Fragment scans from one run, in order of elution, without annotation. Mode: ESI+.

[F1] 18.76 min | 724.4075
# mass  relative abundance
715.745  21
712.944  9
710.284  7
707.514  79
706.621  100
705.797  24
694.598  7
689.517  25
688.655  10
679.536  16
678.566  16
671.780  7
666.471  19
665.511  12
664.411  13
661.557  12
659.459  7
648.665  10
645.774  9
643.492  7
639.347  8
638.341  25
637.221  20
633.563  10
612.194  11
608.510  7
594.568  9
573.500  15
572.810  8
539.536  17
452.463  12
364.344  7
309.092  9
296.281  8
255.226  7
249.243  7

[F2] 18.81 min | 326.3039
# mass  relative abundance
309.266  19
308.300  19
298.322  100
291.281  5
284.291  7
270.177  4
183.104  7

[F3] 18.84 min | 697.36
# mass  relative abundance
688.826  10
680.385  34
679.396  23
677.539  2
669.428  3
667.089  3
665.426  3
662.530  3
661.301  3
659.306  3
652.437  3
651.356  4
641.395  3
640.215  4
639.343  100
638.399  9
637.279  32
610.414  5
599.785  2
596.713  2
591.427  6
590.824  4
574.490  2
565.352  7
503.330  2
470.555  2
426.974  2
355.302  4
340.102  4
323.342  23
305.379  3

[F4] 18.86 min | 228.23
# mass  relative abundance
211.157  100
210.228  23
193.177  68
192.217  5
175.171  33
97.116  5

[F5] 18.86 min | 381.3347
# mass  relative abundance
363.325  100
345.314  25
343.224  4
259.169  6
235.206  4
233.226  5
221.190  7
205.195  9
203.179  5
203.143  4
193.195  6
191.179  17
179.142  5
177.164  8
167.142  4
165.163  9
163.148  17
163.111  5
155.106  4
151.148  31
149.132  13
149.059  13
139.112  9
137.132  17
137.096  7
135.116  8
135.080  4
127.111  5
125.096  4
123.116  32
121.101  10
111.116  13
111.080  10
109.101  49
97.101  12
95.085  18

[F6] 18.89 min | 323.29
# mass  relative abundance
306.344  3
305.287  100
295.232  3
287.258  19
277.250  6
267.214  8
265.245  15
263.274  4
253.245  4
252.255  2
249.287  4
239.243  4
229.158  2
225.221  3
223.250  2
221.178  5
211.267  3
207.218  3
201.243  2
197.119  3
195.190  3
193.238  4
181.222  3
179.118  6
177.223  3
169.157  3
167.206  3
163.160  5
155.159  2
153.129  2
151.154  6
123.102  13
113.140  2
109.111  7
97.066  4
95.105  3

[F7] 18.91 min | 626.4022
# mass  relative abundance
609.296  100
608.006  3
553.305  16
341.182  33
309.222  2

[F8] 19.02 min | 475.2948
# mass  relative abundance
419.197  51
402.320  6
401.186  42
363.168  100
362.265  3
345.124  44
307.109  57
307.073  15
289.062  14
281.248  2
269.095  2
251.046  12
247.189  4
246.185  4
205.123  2
195.137  2
177.127  4
149.094  2
149.060  4
135.080  4
123.116  3
123.080  2
121.101  2
109.101  3
95.085  3

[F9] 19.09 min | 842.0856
# mass  relative abundance
825.100  54
824.440  17
657.600  3
486.028  12
468.019  100
466.805  4
440.012  3
339.971  44

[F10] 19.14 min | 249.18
# mass  relative abundance
232.247  3
231.199  100
221.239  11
207.205  10
205.197  2
203.186  9
191.241  8
179.170  21
175.208  29
165.146  35
163.174  9
161.162  8
151.129  17
149.180  19
139.185  3
137.141  21
135.111  21
127.155  3
111.091  13
85.066  2
83.071  2

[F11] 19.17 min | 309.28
# mass  relative abundance
292.241  4
291.279  100
281.235  3
277.239  10
273.284  20
265.315  3
263.265  8
253.150  8
251.218  41
249.159  6
239.243  4
235.249  4
233.237  4
225.280  4
223.245  2
221.225  3
211.263  2
195.233  3
193.224  4
191.178  4
189.200  3
183.232  5
181.168  3
165.115  12
161.183  2
153.161  2
149.156  4
141.088  3
139.072  3
137.114  7
123.115  9
113.152  3
111.142  3
109.110  16
99.129  2

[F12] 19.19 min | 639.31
# mass  relative abundance
639.312  20
611.325  10
583.248  100
582.244  21
527.185  30
526.183  14
471.123  3
470.120  2
433.153  2
395.091  7
394.089  8
393.085  4
369.182  11
339.028  2
338.026  3
337.023  3

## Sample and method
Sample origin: Homo sapiens
Acquired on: LTQ Orbitrap Velos
Treatment: mock infection
Extract: MPLEx chloroform phase (lipids)
Time: 48 h
Material: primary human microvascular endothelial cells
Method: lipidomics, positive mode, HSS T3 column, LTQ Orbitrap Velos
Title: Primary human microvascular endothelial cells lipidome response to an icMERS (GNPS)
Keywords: omics, lipidomics, MERS-CoV
